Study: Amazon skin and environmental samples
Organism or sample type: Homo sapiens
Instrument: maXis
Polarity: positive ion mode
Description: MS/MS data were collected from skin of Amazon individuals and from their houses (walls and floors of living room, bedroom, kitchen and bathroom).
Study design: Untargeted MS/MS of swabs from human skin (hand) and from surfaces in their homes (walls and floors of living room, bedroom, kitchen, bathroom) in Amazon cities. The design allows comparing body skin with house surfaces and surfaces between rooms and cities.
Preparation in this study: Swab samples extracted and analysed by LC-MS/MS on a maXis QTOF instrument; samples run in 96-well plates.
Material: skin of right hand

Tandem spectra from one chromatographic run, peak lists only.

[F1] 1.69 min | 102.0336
88.0228=100 97.0282=39 79.0197=26

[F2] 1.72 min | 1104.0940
183.0983=100 181.0844=39 181.1134=22 943.9906=21 452.9821=18 750.9249=16 641.9865=15 791.0302=15 628.7772=14 822.0189=14
184.1358=13 560.8760=12 576.4395=12 228.0802=12 883.5356=12 643.4027=11 672.3485=11 456.8364=11 732.8503=11 818.8130=11
749.8630=11 184.1034=10 904.0880=10 456.9342=9 985.8061=9 886.9545=8 1019.8894=8 1039.9548=8

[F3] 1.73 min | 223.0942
223.0963=100 141.9592=38 203.1550=21 149.0225=21 153.0956=20 191.0736=20 145.0978=20 156.0988=20 198.1425=20 208.0350=18
161.0959=16 200.9649=16 195.0874=14 125.0963=14 163.9852=14 182.9911=12 123.0811=12 195.1179=11 143.0670=11 190.9940=10
207.1356=8 191.1231=5 181.1081=5

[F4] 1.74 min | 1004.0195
943.9978=100 945.0043=27 251.1255=23 401.7678=23 429.8076=22 611.8932=22 942.9877=19 479.1731=19 622.4325=19 470.3970=18
653.4160=18 924.4417=18 773.0567=17 547.8358=17 531.0567=15 248.9188=15 381.0267=15 566.9897=15 770.9852=15 485.4339=14
686.8494=14 359.9370=14 944.1052=14 207.0984=13 717.9227=13 304.8800=13 947.0457=13 363.2107=12

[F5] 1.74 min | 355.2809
355.2804=100 162.0587=35 183.0985=34 297.2414=30 142.0795=29 191.1534=23 295.0809=23 304.1931=23 85.1000=22 224.0362=22
317.0513=21 183.0234=19 207.9462=18 297.0717=18 235.0502=17 184.0792=16 225.0341=15 283.2193=15 156.1882=15 295.1902=6
91.8644=2

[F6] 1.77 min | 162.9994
139.9828=100 131.0352=50 117.0862=37 162.9989=32 145.9563=26 144.9972=22 143.0266=17 131.0534=13 100.1091=8

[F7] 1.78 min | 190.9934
167.9785=100 130.0852=55 168.9758=19 129.0605=19 131.0943=17 150.9668=17 130.9646=15 139.9825=15 178.9713=15 121.0624=14
138.0703=14 149.9666=14 190.9902=14 167.0543=13 134.0586=13 149.9623=13 136.9722=13 87.0438=12 88.0501=12 80.9448=12
105.9749=12 123.9670=12 175.0253=11 116.9657=10 166.9798=10 151.9489=10 125.9850=9 132.9835=9

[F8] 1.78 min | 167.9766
149.9673=100 84.9582=99 167.9769=78 125.9845=61 150.9685=61 139.9759=52 121.9697=52 140.1689=45 141.1308=42 144.9636=42
142.9885=38 123.0832=36 133.0546=35 145.0594=35 124.0423=32 109.0254=31 148.9690=31 143.9954=30 150.0556=29 155.0523=26
96.9968=26 122.9663=25 165.0484=24 105.9667=22 164.8978=19 85.9622=19

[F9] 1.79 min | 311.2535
311.2554=100 109.1001=34 281.8824=32 193.0296=31 125.1006=28 183.1040=28 289.2665=28 97.1006=28 119.0844=28 127.0785=28
296.0616=27 253.0128=26 233.1429=26 271.8925=25 153.0659=25 109.0378=24 251.1222=24 276.0320=24 212.1700=22 275.2003=21
270.9067=21 249.9107=20 271.0540=20 294.9099=9 211.0363=5

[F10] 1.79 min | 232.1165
172.0958=100 113.9644=58 218.1360=36 81.0683=32 109.0752=29 208.9995=28 173.1137=27 201.0719=27 205.8956=26 186.1130=25
179.1096=23 213.1499=19 199.1287=19 201.0945=16 209.0483=13 87.0420=10

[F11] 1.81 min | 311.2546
311.2561=100 97.1065=59 143.1083=56 184.1033=55 91.0563=52 293.1407=49 242.0599=48 234.1913=47 251.1284=46 222.1416=44
254.0954=44 294.1764=44 145.9538=43 270.0403=43 199.1455=42 135.1172=41 175.1489=41 124.0378=40 221.0466=39 285.0118=38
293.2054=38 295.1843=38 309.1853=37 172.0971=36 276.2103=33 156.1111=31 239.2411=31 253.0128=31

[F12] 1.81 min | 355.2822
355.2807=100 181.0491=27 337.1621=26 297.1298=23 195.1039=23 267.1308=22 247.0840=19 226.1178=19 337.0745=19 237.1057=18
217.0920=17 184.0979=17 253.0760=17 214.9415=16 155.1043=16 276.9112=16 263.0009=15 306.1098=15 159.0183=14 215.0027=14
295.0707=14 172.0919=13 233.1459=13 300.8802=13 296.8728=9 295.1080=9 303.8670=6 296.0000=5

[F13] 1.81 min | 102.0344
88.0245=100 79.0168=88 91.0279=88 100.0355=88

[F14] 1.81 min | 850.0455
808.0051=100 675.9801=31 850.0559=31 97.0673=24 248.9160=22 297.9288=22 451.9627=21 482.5077=20 668.8731=20 326.9430=20
548.5707=19 729.0015=19 227.9240=18 622.0303=18 710.6537=18 431.9697=18 392.9581=17 547.3608=17 281.8323=17 480.0000=17
145.0402=17 271.9384=17 412.9216=17 808.0630=17 809.0046=16 269.9455=16 471.9717=16 807.5311=15

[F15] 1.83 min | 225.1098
225.1129=100 193.0324=52 116.9700=46 223.1116=45 189.1274=44 207.1414=41 121.1010=40 141.9588=39 203.0076=39 206.0497=39
145.1025=38 161.9675=38 125.0950=36 184.9919=35 126.8679=34 180.9957=34 182.9856=34 124.8917=34 209.1547=34 123.0744=33
95.0546=31 133.0982=31 206.9525=31 97.9724=30 119.0866=27 182.1261=25 167.0646=21 189.1630=21

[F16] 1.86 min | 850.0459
807.9925=100 317.9367=88 809.0116=69 548.5151=62 234.9617=58 476.3745=57 744.9930=57 274.9860=56 397.4716=56 675.1918=55
656.0304=52 364.8378=49 695.9815=49 225.0370=46 540.9798=44 210.9671=43 451.8742=41 633.0115=41 267.9894=40 576.7783=40
752.1293=39 212.9120=38 571.3958=38 699.0057=38 548.7526=37 217.0774=36 538.1352=36 802.1678=36

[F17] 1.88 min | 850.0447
807.9918=100 809.0036=36 850.0540=25 389.3489=24 563.9575=17 523.9611=16 664.5462=16 236.9620=16 664.7974=16 348.7628=15
501.1656=15 694.0077=15 650.2993=15 384.9366=15 437.9528=15 676.0149=14 676.9908=14 398.4195=14 417.0852=14 757.3288=14
299.9535=13 543.0626=13 583.9816=13 692.9849=13 698.5066=13 672.8280=13 677.0684=13 847.2895=12

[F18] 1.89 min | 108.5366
98.5141=100 97.5184=43

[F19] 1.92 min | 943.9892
943.9897=100 268.1717=19 577.9965=16 783.0268=15 538.4719=14 802.3931=14 846.4852=12 569.0032=12 787.0485=12 819.0063=12
522.9831=11 876.7588=11 301.1528=11 789.9760=10 435.9705=10 505.2014=10 841.8817=10 487.1479=9 873.4478=9 699.1949=9
835.4508=9 629.9093=8 906.8218=7 891.4183=7 694.8334=6 752.6910=6 544.7131=6 744.5319=6

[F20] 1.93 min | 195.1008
195.1023=100 98.9588=67 122.1037=60 176.9241=55 164.0259=53 116.9679=52 138.0610=52 170.9828=51 179.0751=50 136.0756=42
152.9775=41 123.9648=40 165.9820=40 156.0516=39 153.9441=37 134.9740=36 151.1120=36 167.9781=36 178.8624=32 110.0074=22
152.9578=17

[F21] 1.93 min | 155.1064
155.1036=100 140.0395=54 127.1121=46 137.1049=42 111.0776=41 131.9722=41 119.0867=40 99.0042=38 109.1022=18

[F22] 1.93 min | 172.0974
137.0988=100 172.1001=93 79.0654=67 87.0439=65 135.0826=63 114.0897=61 111.0461=53 126.1011=52 159.0535=49 98.9647=48
109.1002=47 155.0724=47 95.0876=45 84.9606=43 169.0801=43 155.1043=39 130.1583=38 85.0632=27

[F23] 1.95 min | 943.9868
943.9893=100 775.8720=23 453.1638=23 603.8982=22 672.2913=21 279.0856=21 429.0410=21 231.1316=20 715.7078=19 441.2955=19
769.3515=17 339.0264=16 774.3555=15 903.9798=15 267.1535=14 486.9063=14 507.1020=14 706.0398=12 825.9902=12 629.1606=12
767.0153=12 822.8906=11 271.2012=11 883.8837=9 677.9527=9 667.0850=8 862.0336=8 330.0814=7

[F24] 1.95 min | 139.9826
139.9820=100 97.0614=53 121.9730=43 116.9682=42 131.9767=29 113.0951=27 82.0278=24 95.0875=21 120.9756=20 126.9619=16
127.1390=10

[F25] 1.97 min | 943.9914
943.9946=100 643.4676=26 399.9205=23 371.0073=22 651.1253=22 847.2597=21 452.5248=20 495.9273=19 577.3462=19 882.4596=19
380.3978=19 522.8735=19 390.9781=18 511.2064=18 661.3105=18 414.8183=18 727.1184=17 819.0796=17 725.0613=16 324.1486=16
634.9933=16 587.9608=15 607.1561=15 930.2342=15 728.5826=14 622.2433=14 809.8035=13 670.2309=12

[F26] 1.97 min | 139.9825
139.9830=100 97.0669=47 116.9671=47 121.9773=23 115.9702=20 108.9506=18 121.0274=18 82.0269=18 117.9660=16 95.0507=14
95.0856=13 111.0104=13 98.9547=12

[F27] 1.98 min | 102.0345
88.0234=100 79.0188=42 83.0872=24 91.0241=23 84.9587=22 97.0301=16 100.0315=15 78.0802=5

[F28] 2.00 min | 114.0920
114.0914=100 100.0136=15

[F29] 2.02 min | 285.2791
285.2812=100 225.1100=34 187.1668=24 95.0895=19 125.0984=19 241.0804=19 123.0788=19 243.2491=18 86.1060=18 98.9963=17
224.0955=17 111.1152=17 103.0757=16 153.1299=15 181.0598=15 97.0987=15 117.0926=15 207.0668=15 145.1240=14 226.2195=14
235.0836=14 205.1867=14 265.2463=14 231.0440=14 237.0659=13 159.1411=13 191.1889=13 201.1790=13

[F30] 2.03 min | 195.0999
195.0970=100 172.0789=89 152.0690=78 153.0684=75 176.1052=73 162.1269=70 186.9302=68 89.0585=58 109.9615=58 133.0867=58
144.9612=56 136.0723=53 176.9293=51 173.0713=44

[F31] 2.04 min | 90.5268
79.0212=100 88.0222=73

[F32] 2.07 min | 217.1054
217.1041=100 176.9329=74 169.1258=45 178.1293=44 187.0690=42 158.0771=39 176.0446=39 195.1373=39 201.1509=39 109.0649=37
171.0088=37 168.9147=36 113.9623=33 172.0999=33 175.1437=31 182.1235=31 194.9402=31 133.9712=30 186.9303=30 154.9880=29
180.0688=28 155.0722=27 183.1000=27 98.9865=27 200.1034=23

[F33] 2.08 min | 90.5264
90.5257=100 88.0238=56 79.0194=54 88.5199=53 81.5218=48

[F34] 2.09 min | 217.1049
217.1055=100 158.0784=84 181.1267=65 165.0969=60 176.0182=59 183.0997=57 185.9367=57 144.0650=56 172.0763=53 211.0652=51
187.9999=50 155.1117=45 111.0817=45 199.1371=44 215.1222=41 173.0765=37 201.0014=37 198.1508=34 159.0860=33 175.1120=33
190.0718=32 171.0919=31 154.9904=30 172.9275=26 208.9046=19 192.9495=17

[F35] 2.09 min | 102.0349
88.0230=100 79.0187=93 97.0282=39 86.0267=21 88.0445=10 84.9569=10 97.1241=7

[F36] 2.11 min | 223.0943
223.0920=100 181.0748=24 165.0510=23 182.9883=23 189.1247=22 221.1530=22 153.0954=20 177.0589=20 204.0910=20 95.0876=19
141.9586=19 97.1006=18 192.0737=18 204.9525=18 177.1250=18 207.1355=18 165.0867=17 183.0932=17 205.1147=17 205.0853=16
124.0423=15

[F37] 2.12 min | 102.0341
99.5311=100 79.0191=96 88.0249=83 90.5251=53 81.5236=37 97.5268=34 85.0284=31 91.5274=26 92.1409=18 90.5884=9
81.5972=7 90.6452=6

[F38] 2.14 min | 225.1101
225.1086=100 163.1156=31 131.9744=30 99.0853=29 121.0996=28 179.0166=26 147.1162=25 127.0740=23 132.0407=23 99.0418=21
141.9548=21 208.1296=21 160.1107=20 164.9769=20 207.1413=19 197.0079=18 97.9724=17 161.9725=16 182.9803=16 126.9754=7

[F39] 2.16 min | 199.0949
163.0775=100 107.0911=69 147.1186=67 181.1320=63 128.9589=59 153.0905=53 159.9723=49 182.1556=49 167.0286=46 134.0056=45
181.0866=33 152.9454=27 141.0552=27 116.9743=26 178.8171=13

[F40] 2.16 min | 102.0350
88.0256=100 79.0176=57 89.0228=46 82.0197=42 100.0315=37 97.0282=35 84.9587=32 91.0266=32

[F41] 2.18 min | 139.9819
139.9823=100 123.0825=67 116.9645=47 121.9750=36 123.0457=24 84.9606=24 95.0837=21 97.9921=21 82.0414=20 79.0194=20
122.9707=19 80.9449=17 98.9548=17 113.0960=17 113.9857=16 126.9628=8

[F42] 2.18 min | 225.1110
225.1104=100 207.1455=44 184.9973=34 198.9380=29 189.0946=29 99.0458=28 190.1349=28 209.1519=27 191.1505=26 167.0647=26
141.1592=25 142.9766=25 133.1051=24 135.0802=24 182.9856=23 187.1233=23 141.9610=23 181.0866=23 125.0940=22 165.0944=22
113.9602=21 121.0603=21 159.9875=20 208.1009=19 168.0837=19 97.9940=18 107.0850=17 142.0226=6

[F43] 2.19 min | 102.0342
79.0185=100 100.0355=26 88.0220=24 82.0262=22 91.0260=20 97.0252=20 84.9587=14

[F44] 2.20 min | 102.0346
88.0216=100 79.0190=59 97.0302=55 102.0318=55 84.9613=33 84.9753=12

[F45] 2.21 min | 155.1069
109.0983=100 151.0778=62 133.0569=55 113.9687=54 95.0469=47 109.0669=40 111.0818=39 140.0442=31

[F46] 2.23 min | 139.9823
139.9831=100 121.9697=36 120.0540=23 110.0303=19 116.9689=15 122.9707=15 98.9567=15 125.0295=14 93.0725=13 97.9566=12
97.0654=10 115.8739=10 123.0876=9 115.0707=9 82.0270=6 95.0469=5 115.9124=5

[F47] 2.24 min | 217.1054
217.1027=100 183.1033=64 145.0522=57 144.0006=47 214.1902=46 201.1114=44 113.9623=41 173.0739=38 193.1318=38 132.9995=36
139.0742=36 125.0962=35 200.0133=34 176.0973=33 157.0804=33 186.9248=32 199.1034=32 215.0056=30 155.0721=30 179.0937=29
187.9264=29 151.9391=28 86.0138=27 155.0193=25 97.0987=25 200.1258=23 201.0437=23 211.9933=19

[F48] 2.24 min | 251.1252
251.1232=100 197.1084=35 193.0517=32 105.0722=32 228.0381=32 159.1411=31 222.1179=29 195.1039=29 199.1146=28 193.0821=27
225.0310=26 191.0240=24 239.2319=24 233.0670=23 144.0149=22 97.0987=21 191.1202=21 153.0930=20 170.1156=20 196.1021=20
191.0653=19 228.9727=19 210.0815=18 154.9954=9 203.9576=7

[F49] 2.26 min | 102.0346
88.0233=100 79.0201=87 82.0233=34 102.0317=33 91.0241=26 97.0282=26 100.0315=14 88.9759=12 92.0817=9 79.0936=6

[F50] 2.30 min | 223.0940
223.0972=100 135.0849=35 95.0527=32 163.1309=31 167.0004=29 165.9948=29 107.0891=28 171.1206=28 207.1470=28 118.0432=27
191.0653=27 85.0999=26 132.9560=26 187.1124=26 210.0988=26 127.0695=25 165.0561=25 116.9765=23 171.0582=21 176.9399=21
182.9856=20 181.0625=19 194.1166=19 189.1220=17 169.9964=16 85.0284=14 161.0933=13 155.0672=12

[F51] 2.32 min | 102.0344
79.0185=100 97.0106=52 84.9771=51 102.0357=42 80.0173=37 88.0230=35 89.0228=35 84.9572=30
